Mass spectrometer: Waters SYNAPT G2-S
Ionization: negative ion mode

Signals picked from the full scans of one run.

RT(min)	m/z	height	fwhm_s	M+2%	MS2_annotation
4.54	413.141	6.8e4	17	-
4.54	368.079	1.8e4	20	-
4.54	398.126	1.5e4	13	-
4.54	361.149	6.7e3	17	-
4.54	444.070	4.3e3	23	-
4.54	411.201	4.1e3	17	-
4.54	385.185	3.6e3	28	-
4.54	429.109	2.9e3	23	-
4.54	285.133	2.6e3	20	-
4.54	490.076	2.1e3	25	-
4.54	375.165	2.1e3	20	-
4.54	327.144	2.1e3	28	-
4.54	367.136	1.2e3	23	-
4.62	405.175	3.3e4	21	-
4.62	347.170	2.4e4	21	-
4.62	427.157	7.4e3	21	10
4.62	415.156	3.5e3	33	-
4.62	267.122	2.5e3	28	-
4.62	227.129	1.5e3	20	-
4.62	361.185	1.4e3	23	-
4.62	385.168	1.4e3	40	-
4.68	273.043	1.2e4	12	-	C11H13O6S-
4.68	383.152	3.7e3	25	-
4.68	385.147	3.5e3	16	-
4.68	203.128	1.7e3	25	-
4.76	319.191	1.0e4	20	-
4.76	269.138	4.1e3	15	-
4.76	217.017	2.5e3	16	-
4.76	363.165	1.8e3	15	-
4.82	345.155	4.4e5	12	-	C16H25O8-
4.82	413.142	5.6e4	12	4
4.82	481.129	7.5e3	16	-
4.82	549.115	4.9e3	16	-
4.82	372.111	4.4e3	12	-
4.82	383.169	2.6e3	28	-
4.82	403.113	2.2e3	20	-
4.82	617.103	2.2e3	20	-
4.82	497.093	1.2e3	28	-
4.82	485.070	1.2e3	36	-
4.87	389.090	3.1e4	12	-
4.87	393.237	1.8e3	15	-
4.87	199.097	1.7e3	28	-
4.95	387.201	1.3e3	28	-
5.01	398.127	2.0e4	16	-
5.01	381.136	3.2e3	13	-
5.09	433.206	4.2e3	25	-
5.09	450.175	2.7e3	28	-
5.09	425.181	2.7e3	16	-
5.09	248.960	1.8e3	101	-
5.09	185.117	1.2e3	16	-
5.09	219.063	1.2e3	35	-
5.09	274.111	1.2e3	13	-
5.15	477.102	4.5e4	15	5	C22H21O12-
5.15	243.123	1.5e4	16	-	C12H19O5-
5.15	499.084	1.4e4	23	4
5.15	265.105	8.2e3	16	-
5.15	455.153	6.3e3	16	-
5.15	174.956	4.8e3	101	-
5.15	567.072	2.6e3	20	-
5.15	431.190	1.7e3	16	-
5.15	361.149	1.7e3	28	-
5.15	333.092	1.3e3	16	-
5.22	347.171	2.1e3	25	-
5.22	385.185	2.0e3	36	-
5.22	155.108	1.3e3	15	-
5.22	393.079	1.2e3	28	-
5.28	130.966	2.1e3	101	-
5.28	396.111	1.5e3	23	-
5.34	342.101	2.4e4	15	-
5.34	145.931	2.6e3	121	-
5.34	180.973	1.2e3	48	-
5.42	405.176	4.8e3	20	-
5.42	112.986	4.1e3	88	-
5.42	273.170	3.6e3	28	-
5.42	239.902	2.2e3	89	-
5.42	235.926	2.0e3	92	-
5.42	383.171	1.3e3	20	-
5.48	409.187	4.7e3	31	-
5.48	221.080	3.4e3	28	-
5.48	274.112	2.7e3	16	-
5.48	203.129	1.9e3	12	-
5.48	477.173	1.3e3	35	-
5.55	473.144	1.5e4	16	-
5.61	439.160	3.9e4	16	-	C21H27O10-
5.61	383.134	1.9e3	20	-
5.61	398.127	1.5e3	16	-
5.69	377.180	7.1e3	15	-
5.69	449.201	2.1e3	15	-
5.69	155.107	2.1e3	20	-
5.69	399.163	1.5e3	20	-
5.75	401.144	5.4e3	16	-
5.81	347.170	1.6e4	15	-
5.81	383.169	4.5e3	15	-
5.81	415.157	3.0e3	23	-
5.89	283.117	4.1e4	13	-
5.89	269.150	1.9e4	33	-
5.89	398.126	5.5e3	20	-
5.89	243.123	1.9e3	28	-
5.94	452.191	2.2e5	12	-
5.94	474.173	4.5e4	17	-
5.94	396.111	3.1e3	17	-
5.94	385.186	2.9e3	28	-
5.94	449.201	2.7e3	17	-
5.94	552.114	1.9e3	20	-
5.94	479.189	1.5e3	60	-
5.94	409.147	1.3e3	42	-
6.02	445.206	2.3e4	13	-
6.02	427.159	2.2e4	21	-
6.02	448.160	1.3e4	25	-
6.02	495.221	7.4e3	17	-
6.02	281.102	7.3e3	25	-
6.02	183.102	5.6e3	21	-
6.02	470.141	4.3e3	25	-
6.02	363.201	4.0e3	17	-
6.02	513.193	3.7e3	25	-
6.02	407.191	2.2e3	37	-
6.02	274.111	2.1e3	28	-
6.02	337.092	1.3e3	28	-
6.08	345.154	1.6e4	28	-
6.08	213.022	1.0e4	17	-
6.08	318.136	5.6e3	17	-
6.08	439.160	5.4e3	20	-
6.08	453.173	5.2e3	20	-
6.08	201.113	5.0e3	20	-
6.08	317.123	3.4e3	17	-
6.08	413.142	3.0e3	40	-
6.08	443.191	2.8e3	28	-
6.08	385.111	2.4e3	28	-
6.08	475.216	1.5e3	61	-
6.08	185.118	1.2e3	25	-
6.08	336.147	1.2e3	20	-
6.16	477.233	1.7e4	20	-
6.16	431.191	1.1e4	24	-
6.16	383.153	1.0e4	12	-
6.16	537.232	8.0e3	24	-
6.16	387.201	6.0e3	15	-
6.16	431.227	5.3e3	24	-
6.16	499.215	4.3e3	20	-
6.16	377.181	3.3e3	15	-
6.16	363.165	3.3e3	20	-
6.16	223.096	2.4e3	37	-
6.16	497.200	1.6e3	49	-
6.16	403.160	1.3e3	33	-
6.16	381.137	1.3e3	25	-
6.22	462.176	2.9e5	12	-
6.22	539.249	2.7e5	20	-
6.22	541.263	1.8e5	17	-
6.22	464.190	4.7e4	33	-
6.22	354.101	2.1e4	17	-
6.22	530.163	2.1e4	24	-
6.22	505.264	9.2e3	17	-
6.22	429.212	8.0e3	54	-
6.22	527.284	7.7e3	17	-
6.22	476.155	6.7e3	17	-
6.22	271.121	5.9e3	29	-
6.22	447.222	4.0e3	17	-
6.22	361.149	2.1e3	29	-
6.22	359.133	1.7e3	25	-
6.28	213.113	4.3e4	17	-
6.28	425.181	1.7e4	15	-
6.28	235.095	1.3e4	20	-
6.28	455.189	1.0e4	12	-
6.28	385.168	7.8e3	15	-
6.28	548.307	3.8e3	15	-
6.28	162.023	3.2e3	37	-
6.28	272.096	3.1e3	17	-
6.28	377.196	3.0e3	29	-
6.28	459.150	3.0e3	12	-
6.28	267.123	2.2e3	20	-
6.28	405.175	2.1e3	20	-
6.28	155.107	2.0e3	20	-
6.28	246.075	1.4e3	25	-
6.28	481.131	1.3e3	20	-
6.28	525.231	1.2e3	52	-
6.36	387.165	1.1e5	17	-
6.36	433.207	5.0e4	12	-	C20H33O10-
6.36	455.152	9.4e3	20	-
6.36	273.170	5.5e3	25	-
6.36	526.272	5.0e3	36	-
6.36	407.280	3.0e3	17	-
6.36	412.142	3.0e3	25	-
6.36	593.256	2.2e3	29	-
6.36	649.247	2.0e3	25	-
6.36	281.139	1.8e3	29	-
6.42	352.086	9.3e5	12	5	C16H18NO6S-
6.42	356.117	3.8e5	20	-
6.42	272.129	2.2e5	12	-	C16H18NO3-
6.42	481.243	9.4e4	25	-	C25H37O9-
6.42	341.124	3.4e4	17	-
6.42	276.160	2.2e4	32	-
6.42	165.092	1.1e4	17	-
6.42	409.110	1.1e4	17	-
6.42	411.201	8.4e3	29	-
6.42	549.230	6.9e3	22	-
6.42	437.180	6.2e3	37	-
6.42	511.253	6.1e3	20	-
6.42	469.170	5.8e3	24	-
6.42	507.207	3.8e3	29	-	C22H35O13-
6.42	339.108	3.6e3	13	-
6.42	385.149	3.5e3	20	-
